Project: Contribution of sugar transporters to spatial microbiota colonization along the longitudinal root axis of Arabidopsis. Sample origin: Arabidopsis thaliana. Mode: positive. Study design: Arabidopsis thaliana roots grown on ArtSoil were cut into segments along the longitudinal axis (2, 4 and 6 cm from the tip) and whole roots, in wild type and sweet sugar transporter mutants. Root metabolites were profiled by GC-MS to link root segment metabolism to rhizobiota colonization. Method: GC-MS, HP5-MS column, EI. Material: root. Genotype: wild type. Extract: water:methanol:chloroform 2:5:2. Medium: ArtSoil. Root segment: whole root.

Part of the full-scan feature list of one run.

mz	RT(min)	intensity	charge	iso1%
133.055	14.78	7.5e3	-	-
233.119	14.78	4.7e3	-	-
277.142	14.78	3.9e3	-	-
105.069	14.78	3.8e3	1	13
100.056	14.78	3.7e3	-	-
291.121	14.78	3.7e3	-	-
230.104	14.78	3.3e3	-	-
221.081	14.78	3.1e3	1	22
129.069	14.78	2.3e4	-	-
229.103	14.78	1.1e4	-	-
201.101	14.78	5.0e3	-	-
305.136	14.78	4.4e3	-	-
291.119	14.78	4.2e3	-	-
83.050	14.78	3.3e3	-	-
307.148	14.78	3.1e3	-	-
202.101	14.79	4.3e3	-	-
217.083	14.82	4.6e3	-	-
221.079	14.82	2.7e3	-	-
218.099	14.82	1.1e4	1	25
333.130	14.83	3.2e3	1	29
281.046	14.88	3.3e3	1	30
244.083	14.88	9.2e3	1	20
89.039	14.88	5.4e3	1	12
221.080	14.88	4.9e3	-	-
355.062	14.88	3.5e3	1	34
117.034	14.89	1.2e4	1	14
189.073	14.89	7.5e3	1	22
206.101	14.89	7.2e3	-	-
129.069	14.89	9.5e3	-	-
103.055	14.89	7.5e3	1	13
307.150	14.89	7.2e3	1	33
191.087	14.89	6.2e3	-	-
229.103	14.89	4.6e3	-	-
129.033	14.89	3.9e3	-	-
207.098	14.89	3.2e3	-	-
157.065	14.89	1.2e4	1	20
331.150	14.89	4.1e3	-	-
305.135	14.89	4.0e3	-	-
345.163	14.89	3.1e3	1	36
374.122	14.95	1.9e4	1	33
160.076	14.96	4.3e3	-	-
359.112	14.97	3.7e3	-	-
304.127	14.97	3.5e3	-	-
263.065	14.98	3.1e3	-	-
205.098	14.98	2.5e4	-	-
219.105	14.98	2.4e4	-	-
189.074	14.98	2.4e4	-	-
133.044	14.98	2.4e4	-	-
169.064	14.98	2.0e4	-	-
131.035	14.98	2.0e4	1	14
361.160	14.98	1.9e4	1	35
203.087	14.98	1.9e4	-	-
345.130	14.98	1.9e4	1	28
133.011	14.98	1.9e4	-	-
92.990	14.98	1.8e4	1	8
69.032	14.98	1.7e4	-	-
305.135	14.98	1.7e4	-	-
333.161	14.98	1.6e4	-	-
143.051	14.98	1.4e4	1	15
257.097	14.98	1.4e4	1	29
157.064	14.98	1.2e4	1	17
381.108	14.98	1.2e4	1	30
306.141	14.98	1.2e4	-	-
130.067	14.98	1.0e4	-	-
317.135	14.98	1.0e4	-	-
163.059	14.98	9.3e3	1	21
167.009	14.98	8.9e3	-	-
229.103	14.98	8.8e3	-	-
206.096	14.98	8.4e3	-	-
360.153	14.98	8.3e3	-	-
331.149	14.98	8.1e3	-	-
113.039	14.98	7.6e3	-	-
89.040	14.98	7.5e3	1	12
242.110	14.98	7.2e3	-	-
190.078	14.98	7.2e3	-	-
155.052	14.98	6.9e3	-	-
81.032	14.98	6.9e3	-	-
245.105	14.98	6.9e3	-	-
259.108	14.98	6.8e3	-	-
220.107	14.98	6.7e3	-	-
307.132	14.98	6.3e3	-	-
135.002	14.98	5.7e3	-	-
233.098	14.98	5.7e3	-	-
450.200	14.98	5.6e3	-	-
134.042	14.98	5.6e3	-	-
183.046	14.98	5.4e3	-	-
471.155	14.98	5.3e3	1	43
170.070	14.98	5.1e3	-	-
225.049	14.98	5.0e3	1	17
486.178	14.98	5.0e3	1	46
177.070	14.98	4.8e3	-	-
72.038	14.98	4.3e3	-	-
379.154	14.98	4.1e3	-	-
318.139	14.98	4.1e3	-	-
111.025	14.98	3.6e3	-	-
109.027	14.98	3.5e3	-	-
99.025	14.98	3.5e3	-	-
61.011	14.98	3.4e3	-	-
230.109	14.98	3.4e3	-	-
142.073	14.98	3.2e3	-	-
175.056	14.98	3.1e3	-	-
135.043	14.98	3.0e3	-	-
237.048	14.98	3.0e3	-	-
132.035	14.98	3.0e3	-	-
91.054	14.98	2.9e3	-	-
271.113	14.99	1.4e4	1	24
215.088	14.99	9.9e3	-	-
101.039	14.99	6.5e3	-	-
231.097	14.99	5.3e3	-	-
151.034	14.99	4.9e3	-	-
169.008	14.99	3.5e3	-	-
255.080	14.99	3.5e3	-	-
101.004	14.99	3.3e3	-	-
216.091	14.99	3.2e3	-	-
458.966	15.00	5.4e3	-	-
267.996	15.00	2.7e3	-	-
207.029	15.00	2.4e4	1	22
400.981	15.00	8.5e3	1	37
324.982	15.00	8.1e3	-	-
474.994	15.00	7.8e3	1	43
398.999	15.00	7.2e3	-	-
295.098	15.00	7.1e3	-	-
265.019	15.00	6.3e3	1	26
532.981	15.00	4.9e3	1	51
327.962	15.00	4.3e3	-	-
248.985	15.00	3.4e3	-	-
401.978	15.00	3.3e3	-	-
325.981	15.00	3.3e3	-	-
399.999	15.00	3.2e3	-	-
459.965	15.00	2.9e3	-	-
299.059	15.00	2.9e3	1	27
460.945	15.01	1.5e4	1	47
326.963	15.01	1.3e4	-	-
266.996	15.01	1.0e4	-	-
328.960	15.01	2.9e3	-	-
217.092	15.03	5.4e3	-	-
217.098	15.05	9.6e3	1	26
129.035	15.05	4.6e3	-	-
117.035	15.06	5.5e3	-	-
131.070	15.06	2.9e3	-	-
227.097	15.15	5.7e3	1	23
227.095	15.15	6.5e3	1	20
353.108	15.15	3.5e3	1	29
333.131	15.19	5.6e3	1	35
292.127	15.19	5.1e3	1	31
319.149	15.19	3.9e3	1	34
157.064	15.20	2.8e3	-	-
305.134	15.21	4.0e3	-	-
189.073	15.21	1.2e4	-	-
129.068	15.21	5.5e3	-	-
117.034	15.21	5.0e3	1	15
133.012	15.21	4.1e3	-	-
133.044	15.21	3.8e3	-	-
190.075	15.21	2.9e3	-	-
221.079	15.21	2.8e3	-	-
435.178	15.22	3.2e3	1	42
143.050	15.22	2.7e3	-	-
130.065	15.22	3.1e3	-	-
200.106	15.23	3.9e3	-	-
201.080	15.26	4.0e3	-	-
117.068	15.26	3.7e3	-	-
291.126	15.27	6.9e3	-	-
157.099	15.27	3.5e3	-	-
237.126	15.31	9.6e3	1	18
217.096	15.31	6.6e3	-	-
333.181	15.31	5.4e3	-	-
348.204	15.31	3.9e3	1	26
423.229	15.31	2.7e3	1	33
382.191	15.31	2.7e3	1	35
175.144	15.32	4.1e3	-	-
218.107	15.32	2.9e3	-	-
67.053	15.33	5.5e3	-	-
96.055	15.33	4.5e3	-	-
96.088	15.33	3.2e3	-	-
145.066	15.33	3.1e3	-	-
82.074	15.33	2.8e3	-	-
129.035	15.33	1.6e4	-	-
311.234	15.33	9.3e3	1	26
81.068	15.33	5.5e3	-	-
84.055	15.33	5.4e3	-	-
185.096	15.33	3.5e3	-	-
95.083	15.33	3.4e3	-	-
98.069	15.33	3.3e3	-	-
69.068	15.33	3.1e3	-	-
327.106	15.36	5.5e3	1	24
189.083	15.36	2.8e3	-	-
374.154	15.36	4.4e3	1	31
384.127	15.36	4.3e3	1	24
110.019	15.36	3.5e3	-	-
259.111	15.37	3.2e3	-	-
174.109	15.38	5.7e3	-	-
204.095	15.39	2.5e4	-	-
206.097	15.40	2.8e3	-	-
161.096	15.40	3.6e3	-	-
127.024	15.40	2.7e3	-	-
286.251	15.42	4.7e3	1	27
143.049	15.42	9.2e3	1	14
89.039	15.42	5.0e3	-	-
406.174	15.42	3.8e3	-	-
423.177	15.42	3.6e3	1	39
189.073	15.43	2.1e4	1	23
433.162	15.43	2.1e4	1	39
157.065	15.43	2.0e4	1	14
149.051	15.43	1.8e4	-	-
359.145	15.43	1.8e4	1	32
129.069	15.43	1.8e4	-	-
103.054	15.43	1.4e4	1	11
117.034	15.43	1.4e4	-	-
331.150	15.43	1.4e4	1	30
435.173	15.43	1.3e4	1	37
277.141	15.43	1.3e4	-	-
191.086	15.43	9.6e3	1	19
229.102	15.43	9.3e3	1	25
131.034	15.43	8.4e3	-	-
133.043	15.43	7.4e3	-	-
133.011	15.43	7.4e3	-	-
345.129	15.43	7.2e3	1	29
291.119	15.43	5.5e3	-	-
130.056	15.43	5.3e3	-	-
245.097	15.43	4.6e3	1	26
295.125	15.43	4.2e3	-	-
278.140	15.43	4.1e3	-	-
523.209	15.43	3.4e3	1	44
102.046	15.43	3.4e3	-	-
379.152	15.43	3.4e3	1	41
405.167	15.43	3.2e3	-	-
169.064	15.43	3.1e3	-	-
297.126	15.45	1.1e4	1	23
221.080	15.46	1.9e4	1	26
295.097	15.46	9.6e3	-	-
281.045	15.46	8.1e3	-	-
296.097	15.46	3.3e3	-	-
355.062	15.46	3.2e3	1	33
207.029	15.47	9.5e3	1	22
140.029	15.47	6.9e3	-	-
369.113	15.47	4.4e3	1	39
116.051	15.47	2.8e3	-	-
322.122	15.47	2.8e3	1	24
290.097	15.47	3.0e3	-	-
172.090	15.50	4.8e3	-	-
121.098	15.50	3.1e3	-	-
185.095	15.51	2.3e4	1	16
69.068	15.51	2.2e4	1	12
285.218	15.51	2.0e4	1	25
95.083	15.51	2.0e4	1	13
81.068	15.51	1.9e4	1	13
98.070	15.51	1.5e4	-	-
269.187	15.51	1.4e4	1	22
83.083	15.51	1.3e4	-	-
229.156	15.51	1.2e4	-	-
187.110	15.51	1.1e4	-	-
257.187	15.51	1.1e4	1	23
269.256	15.51	1.1e4	1	24
227.141	15.51	8.2e3	-	-
85.046	15.51	7.7e3	-	-
84.055	15.51	6.4e3	-	-
93.067	15.51	6.3e3	-	-
99.062	15.51	6.3e3	-	-
173.094	15.51	6.0e3	-	-
213.126	15.51	5.9e3	-	-
299.233	15.51	5.8e3	1	25
199.111	15.51	5.3e3	1	22
283.203	15.51	4.3e3	1	27
188.114	15.51	4.0e3	-	-
91.052	15.51	3.6e3	-	-
107.082	15.51	3.6e3	-	-
230.156	15.51	3.4e3	-	-
312.240	15.51	3.1e3	-	-
216.144	15.51	3.0e3	-	-
86.051	15.51	2.9e3	-	-
216.082	15.51	2.8e3	-	-
143.049	15.51	2.3e4	1	13
133.061	15.51	1.7e4	-	-
67.053	15.51	1.7e4	-	-
61.009	15.51	1.6e4	1	8
243.170	15.51	1.5e4	1	27
116.027	15.51	1.4e4	-	-
171.080	15.51	1.3e4	-	-
72.037	15.51	1.2e4	-	-
111.078	15.51	1.0e4	-	-
159.080	15.51	9.3e3	1	16
97.097	15.51	8.3e3	-	-
97.062	15.51	7.3e3	-	-
89.039	15.51	7.2e3	1	12
271.201	15.51	7.1e3	1	27
69.030	15.51	7.0e3	-	-
109.099	15.51	6.8e3	1	16
215.140	15.51	6.7e3	-	-
157.065	15.51	5.4e3	1	19
241.156	15.51	5.2e3	1	27
195.170	15.51	5.0e3	-	-
112.085	15.51	4.7e3	-	-
105.034	15.51	4.6e3	-	-
83.048	15.51	4.3e3	-	-
255.172	15.51	3.8e3	1	23
71.083	15.51	3.6e3	-	-
111.110	15.51	3.6e3	-	-
101.004	15.51	2.9e3	-	-
135.113	15.51	2.9e3	-	-
115.017	15.51	2.8e3	-	-
332.155	15.52	3.7e3	-	-
127.026	15.52	3.1e3	-	-
245.106	15.52	2.7e3	-	-
169.064	15.52	1.5e4	1	17
204.095	15.52	1.5e4	-	-
243.117	15.52	1.2e4	-	-
271.112	15.52	1.1e4	1	27
191.087	15.52	6.6e3	1	19
189.074	15.52	5.9e3	1	19
103.054	15.52	5.4e3	1	15
205.100	15.52	5.4e3	-	-
319.147	15.52	4.4e3	1	30
162.049	15.52	2.7e3	-	-
231.085	15.52	3.5e3	-	-
305.132	15.52	3.0e3	-	-
238.193	15.57	3.1e3	1	22
433.164	15.57	2.9e3	1	47
282.181	15.58	6.7e3	1	24
435.173	15.58	3.0e3	1	32
307.141	15.58	2.8e3	1	26
333.130	15.58	2.0e4	1	32
292.127	15.58	1.5e4	-	-
305.134	15.58	1.1e4	-	-
319.149	15.58	1.0e4	1	30
205.102	15.58	5.5e3	-	-
293.128	15.58	5.5e3	-	-
306.135	15.58	3.8e3	-	-
359.143	15.58	3.2e3	-	-
277.140	15.58	3.0e3	1	30
207.030	15.60	2.7e3	-	-
234.029	15.61	4.3e3	1	17
146.059	15.64	5.4e3	-	-
143.035	15.67	7.0e3	-	-
144.041	15.67	5.1e3	-	-
232.074	15.67	3.3e3	-	-
366.110	15.67	3.1e3	-	-
218.099	15.67	3.0e3	-	-
218.060	15.67	3.9e3	-	-
302.116	15.73	3.4e3	-	-
117.044	15.73	1.0e4	-	-
221.062	15.75	3.3e3	-	-
130.064	15.77	2.8e3	-	-
207.032	15.78	2.7e3	-	-
143.051	15.80	3.2e3	-	-
333.130	15.80	1.9e4	1	30
117.038	15.80	9.3e3	-	-
292.128	15.80	8.3e3	1	30
327.263	15.80	2.8e3	1	34
67.052	15.81	4.1e3	-	-
97.094	15.81	2.7e3	-	-
83.081	15.82	3.5e3	-	-
150.124	15.82	3.0e3	-	-
127.024	15.82	2.7e3	-	-
131.035	15.82	7.9e3	-	-
122.093	15.82	6.2e3	-	-
136.109	15.82	5.6e3	-	-
69.068	15.82	5.4e3	-	-
80.045	15.82	3.0e3	-	-
117.043	15.83	9.1e3	-	-
132.034	15.83	4.8e3	-	-
72.037	15.83	3.2e3	-	-
260.113	15.83	2.5e4	-	-
359.131	15.83	2.5e4	1	30
74.044	15.83	2.4e4	-	-
374.154	15.83	1.9e4	1	33
173.056	15.83	1.0e4	-	-
261.109	15.83	1.0e4	-	-
101.048	15.83	8.3e3	-	-
257.096	15.83	4.1e3	-	-
171.071	15.83	3.8e3	-	-
71.988	15.83	3.7e3	-	-
115.064	15.83	3.6e3	-	-
116.057	15.83	3.6e3	-	-
242.079	15.83	3.3e3	-	-
285.090	15.83	3.3e3	1	33
99.037	15.83	2.9e3	-	-
69.973	15.83	2.8e3	-	-
174.048	15.83	4.1e3	-	-
172.065	15.83	4.0e3	-	-
187.088	15.83	3.1e3	-	-
200.063	15.84	3.7e3	-	-
213.078	15.87	7.8e3	-	-
188.082	15.87	6.3e3	-	-
115.047	15.87	5.9e3	-	-
116.048	15.87	5.0e3	-	-
156.030	15.87	4.0e3	-	-
187.071	15.87	4.0e3	-	-
133.038	15.87	3.8e3	-	-
144.040	15.87	3.4e3	-	-
215.086	15.87	3.4e3	-	-
174.057	15.87	3.3e3	-	-
145.050	15.87	3.1e3	-	-
229.078	15.87	3.0e3	-	-
130.061	15.87	2.0e4	-	-
202.065	15.87	1.6e4	-	-
131.059	15.87	1.4e4	-	-
158.056	15.87	1.3e4	-	-
186.067	15.87	1.2e4	-	-
257.103	15.87	1.2e4	-	-
102.043	15.87	9.6e3	-	-
